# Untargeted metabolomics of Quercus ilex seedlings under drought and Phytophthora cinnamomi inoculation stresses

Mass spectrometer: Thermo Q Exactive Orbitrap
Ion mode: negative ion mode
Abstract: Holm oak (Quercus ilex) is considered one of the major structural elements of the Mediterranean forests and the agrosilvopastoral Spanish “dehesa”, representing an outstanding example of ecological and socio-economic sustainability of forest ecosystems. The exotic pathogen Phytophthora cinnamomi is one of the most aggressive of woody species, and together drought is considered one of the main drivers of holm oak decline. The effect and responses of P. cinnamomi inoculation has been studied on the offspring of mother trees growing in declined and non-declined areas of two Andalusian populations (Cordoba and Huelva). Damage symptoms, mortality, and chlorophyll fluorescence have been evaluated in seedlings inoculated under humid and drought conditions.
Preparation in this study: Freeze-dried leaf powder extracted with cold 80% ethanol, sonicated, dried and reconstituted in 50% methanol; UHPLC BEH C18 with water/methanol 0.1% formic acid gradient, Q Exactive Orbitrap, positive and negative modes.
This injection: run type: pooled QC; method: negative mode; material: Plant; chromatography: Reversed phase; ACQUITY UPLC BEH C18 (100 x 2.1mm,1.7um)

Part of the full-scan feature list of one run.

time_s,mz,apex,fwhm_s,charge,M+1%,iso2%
497,112.420,7.8e5,12,-,-,-
497,779.382,5.8e5,3,1,52,-
498,601.322,9.6e5,4,1,33,-
498,575.270,5.8e5,19,1,30,-
499,78.959,1.9e6,16,-,-,-
499,144.923,1.6e6,85,-,-,-
499,811.187,5.7e5,4,1,45,-
499,113.556,4.6e5,6,-,-,-
499,101.934,1.7e6,54,-,-,-
499,399.236,1.3e6,3,-,-,-
499,481.171,6.7e5,3,-,-,-
500,553.359,2.6e6,5,1,30,6
500,895.169,1.6e6,10,1,50,14
500,229.144,8.7e5,4,-,-,-
500,113.555,7.7e5,18,-,-,-
500,595.275,4.5e5,7,1,59,-
501,693.384,4.1e6,4,1,42,-
501,761.372,2.0e6,4,1,49,-
501,551.343,1.9e6,5,1,35,-
501,621.346,7.2e5,4,-,-,-
501,619.331,6.9e5,4,1,31,-
501,641.260,4.3e5,5,-,-,-
502,579.301,1.4e6,8,1,26,-
502,781.346,1.2e6,4,1,52,22
502,685.371,1.1e6,4,1,39,38
502,747.371,8.7e5,4,1,41,-
502,831.375,7.2e5,4,-,-,-
502,397.220,7.0e5,4,-,-,-
502,248.949,7.0e5,11,-,-,-
502,77.269,6.9e5,4,-,-,-
502,77.268,5.5e5,4,-,-,-
502,815.359,4.2e5,3,-,-,-
503,327.217,8.7e5,4,1,22,-
503,355.248,5.0e5,5,1,19,-
503,405.285,3.3e6,4,1,22,-
503,112.981,2.5e6,21,-,-,-
503,473.272,1.1e6,3,1,23,-
503,463.160,5.6e5,3,-,-,-
503,113.553,4.7e5,7,-,-,-
504,839.182,6.2e5,5,1,58,29
505,535.238,7.5e5,4,-,-,-
506,483.244,7.2e5,4,-,-,-
507,447.260,7.9e5,5,1,25,-
508,307.191,5.1e5,3,-,-,-
508,553.359,3.2e6,5,1,27,6
508,239.129,3.0e6,3,1,16,-
508,112.982,2.9e6,25,-,-,-
508,227.165,2.1e6,4,-,-,-
508,621.346,8.4e5,5,1,27,-
508,693.384,4.9e5,4,-,-,-
508,307.116,4.3e5,3,-,-,-
509,445.244,2.1e6,4,1,22,-
509,144.923,1.9e6,7,-,-,-
509,857.453,1.1e6,3,1,41,-
509,523.238,5.5e5,3,-,-,-
510,513.231,5.6e5,4,-,-,-
511,577.286,3.0e6,5,1,33,-
511,645.273,4.7e5,7,1,38,-
512,287.222,2.8e6,3,1,13,-
512,579.302,7.9e5,7,-,-,-
512,603.244,4.9e5,3,-,-,-
513,389.290,1.1e6,7,-,-,-
513,255.106,9.7e5,4,-,-,-
513,146.938,8.6e5,155,-,-,-
513,112.421,7.2e5,11,-,-,-
513,555.280,4.5e5,3,-,-,-
513,497.260,4.5e5,4,-,-,-
514,551.343,4.3e6,4,1,31,-
514,112.982,2.8e6,17,-,-,-
514,619.330,1.2e6,4,1,31,-
515,102.957,1.4e6,70,-,-,-
515,857.453,6.8e5,5,-,-,-
515,99.926,6.4e5,57,-,-,-
515,839.181,4.8e5,4,-,-,-
516,559.275,1.4e6,4,1,32,-
516,281.139,5.4e5,3,-,-,-
516,210.077,4.5e5,3,-,-,-
517,937.180,2.2e6,4,1,47,16
517,357.264,2.0e6,5,1,20,-
517,891.174,1.4e6,3,1,42,-
517,955.138,4.6e5,4,1,65,-
517,236.105,4.4e6,4,1,13,-
517,429.150,4.1e6,4,1,21,-
517,221.154,3.8e6,4,1,16,-
517,407.168,3.5e6,4,-,-,-
517,391.152,2.4e6,4,-,-,-
517,220.146,1.7e6,4,-,-,-
517,413.134,1.2e6,3,-,-,-
517,497.138,9.3e5,3,-,-,-
517,113.556,8.1e5,5,-,-,-
517,423.133,7.6e5,3,-,-,-
517,329.152,6.2e5,3,-,-,-
518,447.259,1.2e6,7,1,18,-
518,481.121,5.7e5,3,-,-,-
518,565.125,5.5e5,3,-,-,-
519,543.280,1.1e6,4,1,24,-
519,311.186,6.3e5,3,-,-,-
519,112.421,6.2e5,7,-,-,-
520,695.400,2.3e6,4,1,42,12
520,601.322,2.1e6,4,1,28,-
520,763.388,1.2e6,4,1,36,15
520,555.244,7.6e5,6,1,31,-
520,353.160,6.0e5,3,-,-,-
521,99.926,6.3e5,9,-,-,-
521,118.926,5.6e5,84,-,-,-
521,519.223,4.8e5,3,-,-,-
521,685.343,4.4e5,5,1,42,-
522,535.275,7.3e5,3,1,30,-
522,459.294,4.5e5,6,-,-,-
522,827.442,1.5e6,2,1,39,-
522,112.420,1.0e6,5,-,-,-
522,113.555,1.0e6,6,-,-,-
522,265.144,4.7e5,4,-,-,-
522,895.430,4.3e5,2,-,-,-
523,513.269,5.8e5,3,-,-,-
525,78.959,1.7e6,25,-,-,-
525,313.071,1.6e6,4,1,14,-
526,937.180,2.9e6,4,1,51,18
526,549.327,7.7e5,5,1,28,-
526,891.174,7.5e5,3,1,50,-
526,955.138,6.7e5,4,1,44,-
526,511.254,6.0e5,4,-,-,-
526,645.273,1.0e6,3,1,33,-
526,845.168,4.4e5,3,-,-,-
528,243.160,9.2e5,3,-,-,-
528,112.422,4.8e5,5,-,-,-
528,447.260,4.6e5,4,-,-,-
529,112.981,2.4e6,3,-,-,-
529,194.082,1.5e6,4,-,-,-
529,827.442,1.2e6,4,-,-,-
529,112.419,7.1e5,6,-,-,-
529,308.075,6.5e5,4,-,-,-
529,187.134,4.3e5,3,-,-,-
530,575.270,8.4e5,4,1,31,-
530,587.249,6.0e5,4,-,-,-
530,144.923,2.3e6,7,-,-,-
530,549.255,1.0e6,5,-,-,-
531,389.290,3.5e6,6,1,25,-
532,695.400,2.1e6,4,1,38,-
532,317.142,1.2e6,3,-,-,-
532,313.238,1.0e6,3,1,21,-
532,763.387,8.1e5,3,-,-,-
532,118.926,5.2e5,7,-,-,-
533,391.306,2.5e6,4,1,20,-
533,543.280,8.5e5,4,1,24,-
534,101.934,2.4e6,11,-,-,-
534,827.442,1.7e6,6,1,46,-
534,459.202,6.0e5,4,-,-,-
534,895.431,4.9e5,9,-,-,-
535,412.966,1.7e6,4,-,-,-
535,445.244,1.4e6,5,1,22,-
536,907.430,1.9e6,3,1,45,-
536,456.218,1.7e6,4,1,23,-
536,212.911,1.2e6,30,-,-,-
536,368.976,5.5e5,3,-,-,-
537,112.982,3.1e6,13,-,-,-
537,112.982,2.9e6,11,-,-,-
537,395.243,7.6e5,3,-,-,-
538,389.290,4.1e6,4,1,23,-
538,335.222,1.2e6,4,1,23,-
538,543.280,8.3e5,3,-,-,-
538,112.419,7.3e5,5,-,-,-
538,509.236,5.6e5,3,-,-,-
538,579.301,5.5e5,4,-,-,-
539,977.433,2.2e6,4,1,49,-
539,893.429,2.2e6,5,-,-,-
539,457.278,1.2e6,3,1,25,-
539,695.400,7.4e5,4,-,-,-
539,913.389,7.2e5,3,1,53,-
539,204.970,5.4e5,16,-,-,-
539,795.449,5.0e5,2,-,-,-
539,93.608,4.8e5,3,-,-,-
539,763.388,4.2e5,5,-,-,-
539,927.404,1.4e6,3,1,60,20
539,831.429,1.2e6,3,1,48,-
539,385.938,6.6e5,17,-,-,-
539,558.325,6.5e5,3,-,-,-
539,961.417,6.1e5,3,1,51,-
539,113.024,6.1e5,4,-,-,-
539,490.338,4.6e5,6,-,-,-
540,331.248,4.9e5,3,-,-,-
543,839.442,4.4e6,3,1,49,-
543,269.121,2.8e6,4,1,16,4
543,907.430,1.5e6,3,1,55,-
544,280.898,5.6e5,90,-,-,-
544,154.973,4.2e6,14,1,2,-
544,693.384,2.8e6,4,1,50,-
544,761.372,1.9e6,3,1,42,-
544,893.429,1.9e6,4,1,48,-
544,977.433,1.8e6,3,1,54,16
544,927.404,1.1e6,4,1,61,-
544,250.964,1.1e6,16,-,-,-
544,93.497,9.6e5,3,-,-,-
544,961.416,6.5e5,4,-,-,-
544,629.278,5.2e5,7,1,41,-
544,208.098,5.2e5,3,-,-,-
544,93.610,5.1e5,3,-,-,-
544,833.427,4.6e5,5,-,-,-
544,971.415,4.3e5,3,-,-,-
545,627.263,2.2e6,5,1,28,-
